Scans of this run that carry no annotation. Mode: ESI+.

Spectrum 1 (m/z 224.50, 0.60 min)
strong (>30%): 220.1777 219.1729 205.1579 159.0648 149.0215
medium (5-30%): 217.1897 217.1059 214.0874 206.1618 177.1245 165.0577 158.0278 145.0990 141.0015 129.0685 121.0276 111.1167 69.0685

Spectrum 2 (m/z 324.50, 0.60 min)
strong (>30%): 317.1184 313.2072 301.0966 283.1285 229.1816 197.9308 174.9991 153.0733 152.0602 131.0874 114.8938 112.8961 111.1184 98.9867 69.0704
medium (5-30%): 199.1738 109.0684 95.0874

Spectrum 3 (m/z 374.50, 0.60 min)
strong (>30%): 371.1026 356.0719 355.0721 267.0005
medium (5-30%): 372.1043 358.0717 357.0697 281.0536 268.9969 268.0030 250.9707 149.0251 73.0476
weak (<5%): 285.0119

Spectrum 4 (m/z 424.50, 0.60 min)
strong (>30%): 385.1528 341.0197 315.2534 297.0951 296.1032 295.1030 221.0832 185.1180
medium (5-30%): 386.1569 369.1168 281.0546 279.1557 223.0784 207.0345 203.1307 186.1197 149.0253 147.0667

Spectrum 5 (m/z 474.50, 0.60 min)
strong (>30%): 447.1125 446.1202 445.1182 429.0893 341.0183
medium (5-30%): 462.1441 459.1721 448.1126 431.0887 430.0878 369.1207 343.0178 342.0186 295.0995 281.0487 221.0829 207.0299 147.0627

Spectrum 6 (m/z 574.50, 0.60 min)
strong (>30%): 371.1151 356.0846 316.8038 295.1050 260.7696 223.0781 221.0847 112.8972
medium (5-30%): 381.3502 377.3260 376.6679 372.6592 336.6978 334.6953 279.2116 262.7574 222.0878 207.0341

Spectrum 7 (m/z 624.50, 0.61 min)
strong (>30%): 612.1822 611.1844 610.1862 355.0707
medium (5-30%): 614.1802 613.1851 609.2811 484.5625 358.0649 357.0701 356.0732 338.6924 281.0497 266.9941 221.0877 147.0661
weak (<5%): 595.1361 342.6801

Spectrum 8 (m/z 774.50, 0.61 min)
strong (>30%): 762.2018 760.2185 759.2094 758.2195
medium (5-30%): 764.3009 763.2159 761.2157 638.4285 558.4849 556.5974 503.1113 430.0861 371.1110 340.6938 336.6969 281.0476 114.8933 112.8963

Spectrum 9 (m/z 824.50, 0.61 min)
strong (>30%): 712.3307 114.8927 112.8967
medium (5-30%): 744.3140 718.3782 659.4310 549.2748 509.6201 466.5696 429.0909 362.7193 355.0819 336.7041 334.7133 322.7110 295.0986 281.0459 264.7570

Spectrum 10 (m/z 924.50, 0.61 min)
strong (>30%): 922.0137
medium (5-30%): 920.3029 917.7173 908.2723 907.2557 906.2524 894.2576 816.3567 793.4227 714.3487 710.3469 708.3655 706.3468 689.4165 634.4310 112.8971
weak (<5%): 922.9609 920.1682

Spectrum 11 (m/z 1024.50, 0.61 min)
strong (>30%): 1012.0959 1010.1014 1006.0564 1003.1640 996.1135 934.1503 887.2452 874.1688 712.3910 636.4037 634.4203 112.8958
medium (5-30%): 1010.1490 956.1086 860.1992 784.3035 706.3689 270.7900

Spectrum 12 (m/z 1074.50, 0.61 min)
strong (>30%): 1072.3625 1072.1267 1066.1333 1066.0314 1064.1323 1058.0552 1056.2782 1054.0669 1050.6447 1028.0850 1010.1273 1006.0736 1004.0700 983.1538 714.3525 712.3533 114.8942 112.8982

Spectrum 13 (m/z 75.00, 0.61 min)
strong (>30%): 69.0443 59.0489
medium (5-30%): 73.0665 71.0484 70.0639 67.0536 65.0402 61.0276 60.0474 55.0536 53.0388 53.0022 51.0233
weak (<5%): 70.0457

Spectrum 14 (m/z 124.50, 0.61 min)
strong (>30%): 121.0291 118.0880 93.0630 91.0551 81.0693 79.0549 77.0390 73.0650 65.0395 59.0500 58.0655 55.0550
medium (5-30%): 122.0981 114.0929 108.0811 105.0704 67.0540 59.0725

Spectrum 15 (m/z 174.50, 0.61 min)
strong (>30%): 163.1198 163.0388 149.0232 141.9552 135.0420 118.0647 115.0554 105.0326 95.0863 93.0690 91.0535 84.9603 81.0691 79.0530 77.0377 73.0650 69.0689 55.0536

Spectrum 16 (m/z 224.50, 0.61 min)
strong (>30%): 220.1817 219.1745 205.1589 149.0233
medium (5-30%): 217.1898 217.1048 209.1552 207.1739 206.1635 177.1277 177.0557 159.0648 145.1007 129.0681 111.1169 95.0854 93.0696 69.0692

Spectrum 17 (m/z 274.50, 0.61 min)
strong (>30%): 149.0246
medium (5-30%): 235.2083 205.0885 150.0272
weak (<5%): 121.0291 57.0708

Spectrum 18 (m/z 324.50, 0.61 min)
strong (>30%): 321.8972 317.1514 313.2613 311.3021 311.1361 310.1056 307.2388 293.2088 269.1425 251.0031 223.1722 223.0697 201.1600 199.1662 197.9268 112.8964 111.1174 98.9841

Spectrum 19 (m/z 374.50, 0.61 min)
strong (>30%): 371.1027 357.0714 356.0731 355.0701 267.0002
medium (5-30%): 372.1033 358.0673 285.0129 281.0503 268.9956 267.9991 265.0200 250.9684 149.0245 73.0466
weak (<5%): 167.0328

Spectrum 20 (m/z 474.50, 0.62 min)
strong (>30%): 447.1162 446.1208 445.1186 429.0889 342.0177 341.0183 221.0824 207.0302
medium (5-30%): 462.1450 459.1628 430.0879 370.1220 369.1207 343.0161 295.1003 281.0477 147.0648 73.0460

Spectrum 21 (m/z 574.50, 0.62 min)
strong (>30%): 553.2173 551.2142 377.1450 371.1706 371.1255 371.0944 370.1320 338.6812 334.6884 303.1836 281.0530 264.7572 223.0739 222.0878 207.0366 171.1064 114.8949 112.8953

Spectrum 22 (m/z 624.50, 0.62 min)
strong (>30%): 612.1876 611.1890 610.1857 355.0703
medium (5-30%): 614.1797 613.1892 609.2737 606.6261 577.1199 400.9825 369.1364 357.0688 356.0692 295.1009 281.0551 266.9983 221.0832 112.8959

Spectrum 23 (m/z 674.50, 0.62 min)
strong (>30%): 431.0917 430.0782 429.0882 355.0735 342.0132 341.0190 336.6967
medium (5-30%): 664.4708 662.6591 656.5256 588.4984 522.5334 372.6581 338.6921 260.7572 221.0845 114.8910 112.8982

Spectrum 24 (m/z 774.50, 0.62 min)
strong (>30%): 761.2513 760.2222 759.2289 758.2074
medium (5-30%): 762.2291 759.1753 708.3533 560.4753 558.4930 355.0661 341.0130 338.6928 336.6955 282.0578 281.0459 260.7681 221.0829 112.8942

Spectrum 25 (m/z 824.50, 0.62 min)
strong (>30%): 818.1937 817.2003 806.5165 806.1796 802.2947 740.4237 710.4021 684.3561 672.3648 628.6236 622.4293 516.6230 429.1055 370.6511 336.6959 334.7039 114.8935 112.8972

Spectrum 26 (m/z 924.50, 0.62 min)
strong (>30%): 921.9952
medium (5-30%): 922.9984 916.9109 908.2324 907.2375 906.2278 874.3692 844.2339 710.3344 694.3604 636.4282 429.0821 112.8957
weak (<5%): 690.3766 672.4088 634.4489

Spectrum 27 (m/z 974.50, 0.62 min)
strong (>30%): 964.1562 958.3633 934.1426 932.1293 854.2242 752.3265 708.3491 676.4016 486.5376 112.8926
medium (5-30%): 962.1357 959.9379 958.0398 914.1674 712.3365 566.5103 562.4771 334.6884

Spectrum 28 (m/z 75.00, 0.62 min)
strong (>30%): 69.0455 59.0498
medium (5-30%): 70.0661 65.0396 61.0288 60.0480 55.0550 53.0397 53.0049 51.0217

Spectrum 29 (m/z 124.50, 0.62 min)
strong (>30%): 121.0284 118.0843 91.0531 81.0691 79.0531 77.0381 73.0644 67.0529 65.0378 59.0488 55.0542
medium (5-30%): 95.0852 93.0594 71.0502 59.0705 58.0656 53.0384 51.0216

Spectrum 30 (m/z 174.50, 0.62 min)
strong (>30%): 163.0382 149.0224 135.1028 135.0428 95.0850 93.0674 81.0686 69.0695
medium (5-30%): 170.0966 163.1175 153.1232 151.1123 143.0859 131.0869 109.0993 84.9595 73.0639 59.0483

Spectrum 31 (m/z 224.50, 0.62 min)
strong (>30%): 220.1836 205.1580 149.0232
medium (5-30%): 219.1753 217.1080 214.0875 207.0306 206.1603 177.1260 159.0651 135.1166 129.0678 121.0278 119.0877 111.1155 93.0690 91.0529 69.0691

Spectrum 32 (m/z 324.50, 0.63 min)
strong (>30%): 321.9091 319.2660 315.1607 307.2572 305.2669 298.1849 269.2338 199.1671 197.9265 171.1208 112.8928 98.9831
medium (5-30%): 317.1136 301.0539 285.2492 285.1633 257.2423 251.0778

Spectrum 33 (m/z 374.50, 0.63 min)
strong (>30%): 371.1003 357.0643 356.0677 355.0687 266.9979
medium (5-30%): 372.1000 358.0690 285.0062 281.0494 268.9922 267.9972 250.9662 149.0218 73.0455

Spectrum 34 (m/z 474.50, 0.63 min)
strong (>30%): 446.1202 445.1222 430.0902 429.0858 341.0212
medium (5-30%): 462.1511 448.1154 447.1219 431.0901 369.1207 343.0173 342.0207 324.9846 295.0999 281.0518 221.0857 207.0322 147.0657

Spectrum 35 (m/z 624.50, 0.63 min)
strong (>30%): 612.1769 611.1813 610.1801 355.0676
medium (5-30%): 613.1770 609.2866 604.5016 400.9740 369.1220 357.0657 356.0669 295.1087 282.0540 281.0491 223.0850 221.0838
weak (<5%): 266.9956 112.8927

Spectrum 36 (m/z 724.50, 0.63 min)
strong (>30%): 721.3970 714.3651 706.4315 705.1333 488.5530 486.5395 338.6829 336.6853 264.7496 260.7542 114.8923 112.8957
medium (5-30%): 715.7373 714.7930 710.5327 536.5084 482.5912 262.7577

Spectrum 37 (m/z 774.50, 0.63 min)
strong (>30%): 760.2162 759.2134 758.2189 503.1118
medium (5-30%): 772.2841 764.2919 761.2269 760.2744 566.5126 560.4954 558.5173 514.5344 504.1172 415.0476 341.0257 282.0587 281.0559 112.8965

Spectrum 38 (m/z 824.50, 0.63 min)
strong (>30%): 781.7769 672.3835 626.6282 575.6249 546.5037 522.5292 494.5909 472.5771 468.5567 372.6581 355.0734 336.6901 334.6981 281.0498 260.7584 114.8923 112.8977
medium (5-30%): 340.6853

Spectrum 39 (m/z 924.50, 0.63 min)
strong (>30%): 921.9958
medium (5-30%): 909.2450 908.2352 907.2616 906.2338 873.3575 712.3533 710.3708 708.3510 632.4326 620.4214 583.5162 564.4774 560.4849 488.5571 114.8900 112.8948
weak (<5%): 116.8854

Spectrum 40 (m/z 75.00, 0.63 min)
strong (>30%): 69.0435 59.0481
medium (5-30%): 73.0623 70.0634 67.0529 65.0365 61.0279 60.0439 57.0362 56.0497 55.0534 55.0174 53.0380 53.0014 51.0215 50.0141
weak (<5%): 72.0795 54.0348

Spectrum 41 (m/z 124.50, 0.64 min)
strong (>30%): 121.0276 118.0853 91.0539 79.0537 77.0388 73.0649 69.0699 67.0526 65.0379 59.0482 58.0646
medium (5-30%): 111.0844 109.0675 95.0489 93.0688 81.0694 59.0716 55.0535

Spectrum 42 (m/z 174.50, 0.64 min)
strong (>30%): 163.0399 149.0240 133.1013 81.0699
medium (5-30%): 170.0967 153.1269 152.0616 145.0942 143.0797 141.0739 135.1101 135.0435 115.0551 107.0830 91.0541 84.9602 73.0643 69.0687

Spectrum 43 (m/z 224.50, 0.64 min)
strong (>30%): 220.1823 219.1729 205.1582 159.0651 149.0244
medium (5-30%): 217.1923 177.1280 165.0522 145.0983 129.0694 121.1002 121.0288 119.0838 111.1179 93.0701 91.0537 77.0380 69.0697

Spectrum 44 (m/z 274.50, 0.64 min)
strong (>30%): 149.0236
medium (5-30%): 235.2071 205.0862 150.0267
weak (<5%): 259.2050 121.0286

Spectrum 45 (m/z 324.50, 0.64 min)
strong (>30%): 317.2687 317.1170 313.2798 311.2501 305.1164 301.1389 295.1829 289.2236 251.1723 217.1568 215.0230 199.1698 197.9265 191.1023 175.1503 174.9923 112.8945 111.1164

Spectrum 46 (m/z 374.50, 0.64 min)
strong (>30%): 371.0994 356.0699 355.0696 266.9985
medium (5-30%): 372.1010 357.0670 285.0078 281.0504 268.9935 268.0001 250.9656 149.0238 73.0464
weak (<5%): 358.0672

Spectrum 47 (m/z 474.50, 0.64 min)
strong (>30%): 446.1201 445.1213 429.0886 342.0173 341.0200 221.0845 147.0665
medium (5-30%): 462.1573 447.1192 431.0859 430.0917 369.1215 343.0186 324.9863 295.1033 281.0545 207.0326 149.0434

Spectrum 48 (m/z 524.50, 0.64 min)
strong (>30%): 503.0994 282.0518 281.0517
medium (5-30%): 521.1375 520.1320 519.1390 505.0998 504.1161 504.0829 416.0338 415.0411 341.0206 327.9613 326.9661 299.0580 283.0483 221.0824 147.0647

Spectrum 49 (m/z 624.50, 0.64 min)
strong (>30%): 612.1811 611.1816 610.1845 355.0686
medium (5-30%): 614.1857 613.1866 610.2880 609.2631 371.1012 357.0705 356.0706 336.6952 296.1014 295.0984 281.0466 267.0024 221.0851 112.8953

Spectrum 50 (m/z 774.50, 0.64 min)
strong (>30%): 761.2273 760.2108 759.1991 758.2173
medium (5-30%): 769.4191 759.2370 616.4563 560.5060 520.5217 512.5598 430.0941 418.6779 392.6501 336.6956 334.6877 281.0446 262.7542 112.8941

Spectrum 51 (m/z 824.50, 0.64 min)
strong (>30%): 821.1805 818.1803 770.3047 696.3669 686.3589 670.4023 660.4421 638.4596 626.6296 598.4506 486.5519 470.5717 356.0717 355.0641 338.6898 262.7557 114.8944 112.8950

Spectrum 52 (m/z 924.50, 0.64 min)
strong (>30%): 922.0113
medium (5-30%): 909.2450 908.2659 906.2841 710.3475 708.3823 112.8961
weak (<5%): 910.2247 782.3112 712.3575 634.4419 340.6931

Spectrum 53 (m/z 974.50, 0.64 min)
strong (>30%): 972.1525 962.1187 959.1489 958.1738 898.2319 826.3202 824.2388 714.2834 712.3381 710.3586 694.4038 678.3829 488.5518 429.1008 262.7531 112.8949
medium (5-30%): 766.3235 696.3814

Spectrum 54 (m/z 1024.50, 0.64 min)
strong (>30%): 1014.0563 1012.1735 1010.0558 1008.0952 1006.0711 1004.1177 1002.2385 858.2148 772.3325 712.3565 710.3380 708.3420 112.8952
medium (5-30%): 1020.1330 1005.1316 934.1469 862.1996 706.3602

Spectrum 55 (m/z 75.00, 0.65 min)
strong (>30%): 69.0430 59.0478
medium (5-30%): 67.0528 65.0387 61.0275 60.0475 55.0534 53.0380 53.0012
weak (<5%): 56.0438

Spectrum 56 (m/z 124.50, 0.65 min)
strong (>30%): 118.0864 91.0529 73.0647 67.0525 65.0375 59.0484 58.0646 55.0545
medium (5-30%): 121.0294 119.0855 109.0650 108.0793 93.0637 83.0486 81.0703 79.0538 77.0372 69.0697

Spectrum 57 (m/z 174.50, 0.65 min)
strong (>30%): 163.1208 163.0393 149.0238 107.0856 81.0704 69.0693
medium (5-30%): 171.1139 157.1021 153.1269 141.9581 135.0443 121.0257 93.0691 84.9612 79.0549 73.0647 59.0491 55.0550

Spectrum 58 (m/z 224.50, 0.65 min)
strong (>30%): 220.1802 219.1756 205.1595 149.0227
medium (5-30%): 207.1736 206.1602 177.1273 177.0548 165.0557 159.0650 145.1003 135.1162 133.0995 129.0692 119.0852 111.1158 69.0688 57.0694

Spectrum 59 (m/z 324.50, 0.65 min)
strong (>30%): 317.1102 311.0708 305.2287 303.2359 281.0715 257.2435 209.1285 207.0256 199.1729 197.9237 181.0874 167.0993 157.1003 153.0690 117.0661 114.8934 112.8942 98.9837

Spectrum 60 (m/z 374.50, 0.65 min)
strong (>30%): 371.1026 356.0725 355.0718 267.0011
medium (5-30%): 372.1044 358.0691 357.0679 285.0127 281.0517 268.9958 268.0014 250.9702 149.0251 73.0467
weak (<5%): 353.9349 265.0193

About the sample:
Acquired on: TripleTOF 5600+
Sample: method: SWATH positive mode; run type: blank
Data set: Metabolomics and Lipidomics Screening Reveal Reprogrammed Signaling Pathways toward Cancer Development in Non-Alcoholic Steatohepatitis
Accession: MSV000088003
